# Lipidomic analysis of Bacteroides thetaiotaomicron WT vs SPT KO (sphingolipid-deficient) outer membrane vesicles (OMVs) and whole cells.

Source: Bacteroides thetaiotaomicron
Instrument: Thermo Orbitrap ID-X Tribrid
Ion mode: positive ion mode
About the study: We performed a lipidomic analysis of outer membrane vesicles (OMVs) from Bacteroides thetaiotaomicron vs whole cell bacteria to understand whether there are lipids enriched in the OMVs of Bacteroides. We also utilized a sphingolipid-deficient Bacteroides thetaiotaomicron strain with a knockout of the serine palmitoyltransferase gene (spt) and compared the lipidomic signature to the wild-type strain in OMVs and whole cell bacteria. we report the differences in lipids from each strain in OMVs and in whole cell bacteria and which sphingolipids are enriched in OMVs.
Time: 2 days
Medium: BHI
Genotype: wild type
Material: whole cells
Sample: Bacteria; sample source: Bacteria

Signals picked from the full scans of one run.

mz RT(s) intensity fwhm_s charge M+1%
619.466 470 8.4e5 3 1 38
564.496 471 4.8e6 4 1 35
694.502 472 8.7e5 3 1 44
662.476 472 2.3e6 7 1 37
652.515 472 8.3e5 3 1 49
441.298 473 2.1e6 7 1 27
597.484 474 1.6e6 6 - -
533.418 475 7.8e5 3 1 31
581.421 476 6.4e6 3 1 35
701.521 476 2.7e6 5 1 36
717.486 476 6.6e5 6 1 37
541.429 476 3.5e6 3 1 35
576.466 476 1.4e6 3 1 32
540.462 477 5.8e6 3 1 33
633.482 477 2.1e6 3 1 48
562.444 477 1.6e6 3 1 30
848.563 477 1.0e6 3 1 53
826.581 477 1.1e7 3 1 46
694.440 477 8.0e5 5 1 36
756.410 477 7.6e5 5 1 43
688.423 478 2.0e6 5 1 39
1476.049 478 1.4e6 3 1 77
1189.931 478 7.2e5 4 1 58
1343.908 478 7.0e5 4 1 72
1005.676 478 1.0e6 4 2 81
672.458 479 1.3e7 4 1 35
1321.926 479 6.0e6 4 1 81
994.183 479 1.7e6 4 2 125
1008.715 479 7.8e5 3 2 109
748.444 479 7.7e5 6 1 44
683.981 479 7.4e5 5 2 85
1329.909 479 6.9e5 4 2 157
680.440 479 6.6e5 5 2 70
650.475 479 2.6e8 4 1 38
1299.943 479 5.8e7 4 1 79
679.539 479 2.9e7 4 1 40
509.457 479 8.5e6 4 1 36
1329.007 479 6.0e6 3 1 77
669.449 479 3.2e6 4 2 76
1318.918 479 1.2e6 3 2 158
1322.427 479 1.1e6 3 1 40
1300.445 479 8.0e5 2 1 29
708.529 479 6.6e5 4 1 40
734.428 479 1.4e6 5 - -
670.452 479 9.9e5 4 - -
1005.174 479 8.1e5 4 - -
1337.890 479 7.6e5 4 1 117
1311.941 480 8.5e5 4 - -
611.499 480 5.6e6 5 1 41
1260.968 480 1.1e6 3 1 66
1446.986 481 3.1e6 3 1 85
516.462 481 2.2e7 3 1 33
481.425 481 1.8e7 3 1 33
285.242 481 6.5e6 3 1 16
271.227 481 5.7e6 3 1 15
1019.846 481 4.5e6 6 1 66
499.436 481 2.5e6 3 1 34
1014.891 481 6.1e5 2 1 63
537.488 482 1.1e7 4 1 36
814.545 482 1.0e7 4 1 43
1290.979 482 8.5e6 3 1 79
797.518 482 8.4e6 4 1 42
819.500 482 1.5e6 4 1 43
1161.921 482 1.3e6 2 1 69
1312.956 482 9.0e5 5 1 67
641.510 482 7.1e7 3 1 41
663.492 482 3.0e7 3 1 41
658.537 482 8.1e6 3 1 39
1303.995 482 5.4e6 2 1 87
623.500 482 4.9e6 3 1 39
1299.040 482 2.3e6 2 1 87
1282.013 482 1.1e6 2 1 84
299.258 482 8.4e5 6 1 20
664.966 482 7.7e5 4 2 76
706.502 483 1.6e6 4 1 41
679.457 483 1.2e6 6 1 38
835.465 483 8.4e5 5 1 48
556.530 483 5.4e6 6 1 34
1076.941 484 1.7e6 5 1 70
521.418 485 1.1e7 7 1 32
537.392 485 5.9e5 7 1 31
620.465 485 5.9e5 3 1 36
722.497 486 4.1e6 4 1 40
611.500 486 5.6e6 3 1 37
633.482 486 1.8e6 3 1 41
578.512 487 4.7e6 5 1 34
688.492 487 8.6e5 3 1 37
441.298 488 1.5e6 6 1 28
712.492 488 7.7e5 3 1 45
677.495 488 7.1e5 7 1 22
708.455 490 7.8e5 12 1 51
1313.960 490 1.2e6 3 1 71
770.426 490 1.0e6 12 - -
1026.197 490 6.8e5 2 - -
1357.038 491 3.1e6 4 1 81
693.554 491 2.7e7 3 1 41
715.536 491 3.0e6 3 1 40
697.996 491 9.3e5 4 2 91
676.491 492 1.7e6 7 - -
554.478 493 1.1e7 3 1 37
647.497 493 7.2e6 2 1 36
576.460 493 2.6e6 3 1 37
625.515 493 1.3e7 3 1 37
686.473 493 1.3e7 8 1 37
1288.999 493 2.2e6 2 1 82
1217.962 493 1.4e6 3 1 91
642.542 493 8.5e5 3 1 37
1371.939 493 8.1e5 7 1 75
694.958 493 6.7e5 6 1 20
1027.201 494 9.1e5 4 - -
703.442 494 8.0e5 10 1 30
749.447 494 7.0e5 10 1 30
1366.424 494 6.8e5 3 2 144
664.491 494 2.6e8 3 1 39
1327.974 494 6.6e7 3 1 78
523.472 494 7.4e6 3 1 36
1349.957 494 5.7e6 3 1 88
1015.207 494 2.6e6 3 2 106
1350.458 494 1.3e6 3 1 43
1365.923 494 1.0e6 3 1 97
1346.949 494 1.2e6 3 2 190
1357.940 494 7.7e5 3 2 154
1341.992 494 5.9e5 3 - -
665.460 494 5.9e5 3 - -
655.526 495 2.2e7 3 1 43
677.508 495 7.1e6 3 1 41
1319.010 495 5.2e6 3 1 79
683.465 495 3.6e6 4 2 77
672.552 495 2.7e6 3 1 40
702.438 495 2.3e6 10 - -
748.444 495 1.4e6 10 - -
637.515 495 1.3e6 3 1 55
1026.198 495 1.0e6 4 2 127
1328.476 495 8.5e5 2 1 53
762.460 495 7.8e5 10 - -
694.456 495 7.4e5 6 1 34
595.437 496 6.1e5 2 1 34
720.518 497 1.4e6 3 1 41
1042.923 498 2.2e6 3 1 65
530.478 498 4.2e7 3 1 34
1047.878 498 3.1e7 5 1 69
495.441 498 2.9e7 3 1 35
535.433 498 2.4e7 8 1 34
299.258 498 1.1e7 3 1 19
271.227 498 8.2e6 3 1 17
513.452 498 4.5e6 3 1 34
551.407 499 1.1e6 8 1 35
570.546 499 5.3e6 3 1 41
1104.972 499 4.2e6 3 1 72
568.494 499 6.1e5 3 1 43
592.528 499 2.5e6 3 1 35
285.242 500 5.1e6 3 1 19
738.507 500 9.8e5 3 1 42
702.507 502 1.4e6 3 1 46
953.742 502 8.9e5 8 1 61
707.570 503 8.7e6 3 1 41
726.507 503 1.4e6 3 1 44
729.552 503 8.3e5 3 1 43
568.494 505 8.6e6 3 1 37
639.531 505 1.8e6 3 1 40
590.476 505 1.2e6 3 1 35
561.449 506 2.1e6 3 1 32
441.298 506 2.0e6 7 1 28
690.507 507 2.8e6 3 1 40
784.441 508 1.5e6 5 1 45
722.471 508 1.2e6 5 1 43
550.629 508 9.1e5 3 1 46
737.950 508 6.2e5 5 - -
1059.215 508 6.2e5 3 1 25
1047.221 509 1.6e6 3 2 146
1399.970 509 1.3e6 3 1 80
708.472 509 1.0e6 4 2 92
776.475 509 1.0e6 4 1 39
1397.965 509 8.9e5 3 1 42
1341.991 509 8.2e5 3 1 101
554.551 509 6.3e5 5 1 50
1366.997 509 6.0e5 3 2 178
678.506 509 2.4e8 3 1 40
1356.006 509 5.7e7 2 1 81
700.489 509 1.8e7 3 1 41
1377.988 509 7.2e6 3 1 94
537.488 509 5.8e6 3 1 36
697.481 509 4.4e6 3 2 78
716.454 509 3.0e6 5 1 35
1036.230 509 2.9e6 3 2 122
1378.489 509 2.0e6 2 1 35
762.459 509 1.9e6 4 1 41
1374.980 509 1.6e6 2 2 138
1385.970 509 1.3e6 2 2 126
1393.953 509 1.0e6 3 2 102
1066.195 509 7.1e5 3 2 104
719.463 509 6.0e5 4 2 84
1356.508 509 7.6e5 3 1 71
1388.976 509 6.5e5 3 2 139
1397.463 510 1.1e6 3 1 56
556.494 510 7.9e5 7 1 37
726.457 510 7.3e5 4 - -
1058.212 510 7.2e5 3 2 144
584.561 511 3.3e6 3 1 39
606.543 511 2.3e6 2 1 43
1133.003 511 2.1e6 2 1 85
734.534 511 1.2e6 3 1 42
1061.894 511 6.7e5 3 1 68
299.258 512 1.4e7 3 1 20
285.242 512 1.2e7 3 1 17
565.423 512 1.4e6 8 1 34
544.494 513 7.1e7 3 1 35
1075.909 513 4.7e7 4 1 71
509.456 513 3.8e7 3 1 36
549.449 513 2.7e7 8 1 36
527.467 513 6.4e6 3 1 34
1070.954 513 4.5e6 3 1 67
669.542 513 6.1e5 3 1 43
611.420 514 8.6e5 4 1 37
313.274 514 8.2e6 3 1 20
271.227 514 5.7e6 3 1 16
515.413 516 1.2e6 3 1 32
967.758 516 1.1e6 9 - -
532.440 516 7.9e5 3 1 34
716.523 516 1.4e6 3 1 42
623.465 517 8.2e5 3 1 43
968.761 517 6.6e5 9 - -
740.523 518 1.2e6 3 1 42
611.465 519 7.9e5 3 1 46
587.465 520 6.7e5 3 1 35
692.523 521 3.6e6 6 1 39
441.298 521 2.2e6 7 1 29
704.523 521 1.9e6 4 1 41
575.465 522 1.4e6 3 1 32
1089.925 523 1.5e6 4 1 70
570.509 525 6.1e5 7 1 36
563.465 527 3.5e7 9 1 36
541.483 527 7.2e6 2 1 33
639.451 527 7.9e5 3 1 39
558.509 528 8.6e7 2 1 36
1103.940 528 4.0e7 3 1 76
523.472 528 3.9e7 3 1 37
299.258 528 3.2e7 3 1 20
1098.985 528 3.9e6 2 1 73
579.439 528 1.4e6 9 1 38
625.435 528 1.3e6 3 1 34
693.423 528 6.1e5 3 1 41
754.620 528 8.7e5 3 1 52
981.773 530 1.2e6 11 1 63
313.274 531 1.6e6 5 1 19
285.242 531 1.2e6 6 1 19
637.481 532 6.2e5 3 1 37
625.481 534 1.3e6 3 1 42
601.481 534 1.1e6 3 1 37
596.525 534 5.8e5 3 1 36
718.539 535 1.7e6 3 1 43
780.635 535 1.1e6 3 1 47
441.298 537 2.6e6 10 1 28
706.539 537 6.1e5 3 1 41
589.480 539 1.8e6 3 1 34
584.525 540 6.9e5 3 1 39
996.792 541 7.5e5 7 1 36
572.525 542 6.7e7 2 1 38
577.480 542 3.3e7 5 1 38
1131.971 542 3.1e7 3 1 76
537.488 542 2.4e7 3 1 37
313.274 542 1.2e7 3 1 20
299.258 542 1.1e7 3 1 22
555.498 542 4.7e6 2 1 38
1127.016 542 2.5e6 2 1 80
593.454 542 1.2e6 5 1 40
639.451 542 1.1e6 3 1 42
610.184 543 6.6e5 3 1 49
995.789 543 1.1e6 7 - -
639.496 548 1.1e6 3 1 38
615.496 548 1.0e6 3 1 38
603.496 553 1.0e6 5 1 37
548.504 553 3.5e7 3 1 40
553.459 553 1.7e7 4 1 38
475.415 553 7.4e6 3 1 34
419.352 553 3.2e6 3 1 25
569.433 553 1.8e6 4 1 37
531.477 553 1.3e6 3 1 38
586.541 553 7.0e5 5 - -
591.496 556 1.3e6 7 1 37
1215.906 556 6.2e5 3 1 79
663.454 556 2.3e7 3 1 47
685.436 556 6.5e6 3 1 45
680.481 556 5.3e6 3 1 46
721.507 556 1.2e6 3 1 47
1342.927 556 6.1e5 2 1 92
617.388 563 9.8e5 17 1 40
617.512 566 1.3e6 3 1 38
684.203 578 6.7e5 3 1 62
679.431 581 5.9e5 3 1 47
669.441 603 9.4e5 3 1 43
647.459 604 5.2e6 3 1 45
1260.967 619 8.3e5 7 1 69
1274.983 629 1.1e6 6 1 76
1008.742 632 9.4e5 3 1 71
1288.998 637 6.0e5 6 1 73
882.722 642 8.2e5 3 1 55
896.738 652 6.0e5 3 1 62
1204.905 686 6.9e5 8 1 78
784.733 686 6.2e5 3 1 65
789.689 686 6.1e5 3 1 63
1187.879 687 1.1e6 9 1 74
1216.942 688 9.3e5 11 - -
1217.945 690 7.1e5 10 1 42
807.605 691 2.3e6 3 1 57
802.650 691 1.6e6 3 1 61
1218.921 698 1.4e6 10 1 75
1223.876 698 6.5e5 10 - -
1201.895 699 2.3e6 10 1 73
634.956 701 1.0e6 12 1 32
1230.957 703 2.4e6 12 1 80
635.458 704 8.7e5 12 - -
1215.911 711 2.5e6 13 1 76
1232.937 711 1.6e6 13 1 73
1237.892 712 8.6e5 12 1 69
1253.857 712 7.2e5 12 1 73
1282.920 716 6.9e5 15 - -
1244.973 716 3.7e6 14 1 78
641.964 716 2.0e6 14 2 79
1266.955 716 9.6e5 14 - -
660.937 716 8.3e5 14 2 80
1267.958 718 6.8e5 14 1 47
1283.924 718 5.9e5 14 - -
870.712 727 4.1e7 3 1 70
875.668 727 2.6e7 3 1 68
853.686 727 1.6e6 3 1 84
891.642 727 1.2e6 3 1 75
1267.873 727 8.1e5 14 - -
1251.908 727 7.8e5 15 - -
1252.911 728 6.3e5 15 1 39
1229.926 728 2.0e6 16 1 76
1268.876 729 6.0e5 14 - -
1246.953 729 1.3e6 16 1 78
649.975 730 7.8e5 17 - -
1296.936 731 8.0e5 18 1 83
1258.989 732 3.5e6 19 1 81
1280.971 732 9.5e5 19 - -
648.972 733 2.4e6 17 2 79
667.945 734 1.0e6 17 2 83
1281.974 735 7.5e5 19 - -
1281.889 744 6.0e5 18 - -
1260.968 745 1.1e6 17 - -
1261.972 747 8.9e5 18 - -
1244.945 747 1.3e6 18 - -
1265.923 748 6.9e5 18 - -
1243.942 748 1.7e6 18 - -
1275.011 750 8.9e5 19 1 31
1294.986 750 6.9e5 19 - -
655.980 750 1.9e6 20 1 34
1273.005 752 2.6e6 21 - -
656.481 752 1.4e6 20 - -
674.953 752 8.5e5 19 2 82
1274.008 754 2.0e6 21 - -
959.704 767 1.2e6 4 1 70
943.730 767 2.2e7 4 1 72
938.775 767 2.1e7 3 1 73
922.754 767 6.5e5 4 1 52
1257.957 773 7.4e5 20 1 68
663.489 773 6.3e5 19 - -
1287.020 774 9.0e5 21 1 80
662.987 777 7.3e5 21 - -
310.936 803 8.2e5 95 - -
242.949 806 1.1e6 124 - -
553.459 806 8.7e5 69 - -
246.944 806 6.9e5 63 - -
1426.391 807 5.9e5 11 1 85
441.298 810 5.5e6 71 - -
228.933 811 2.3e6 79 1 6
288.290 811 4.6e6 246 - -
316.321 811 1.8e6 244 - -
426.879 812 1.3e6 57 - -
494.866 812 7.8e5 60 - -
442.301 813 1.6e6 70 1 14
358.891 814 1.5e6 52 - -
372.907 814 8.9e5 61 1 10
296.921 815 1.5e6 74 - -
364.908 815 9.0e5 73 - -
440.894 815 8.3e5 63 - -
474.833 815 7.3e5 44 - -
488.849 815 9.1e5 40 - -
1011.793 815 1.3e6 5 1 83
289.293 815 8.8e5 236 1 10
1006.838 815 6.4e5 5 1 84
556.837 816 6.5e5 43 - -
344.876 817 1.1e6 44 1 7
214.918 817 1.8e6 50 - -
282.905 817 1.0e6 59 - -
412.863 818 1.0e6 53 - -
480.850 821 8.1e5 55 - -
350.893 822 9.0e5 59 - -
288.922 822 1.0e6 59 1 6
214.918 827 1.1e6 6 - -
228.933 829 1.0e6 6 - -
242.949 855 8.5e5 4 1 6
228.933 855 1.6e6 11 - -
474.834 855 6.1e5 6 1 9
358.891 856 1.0e6 8 - -
344.876 856 7.0e5 7 1 6
372.907 856 6.9e5 8 1 9
214.918 856 9.3e5 11 - -
488.849 857 7.2e5 8 - -
242.949 858 9.1e5 6 - -
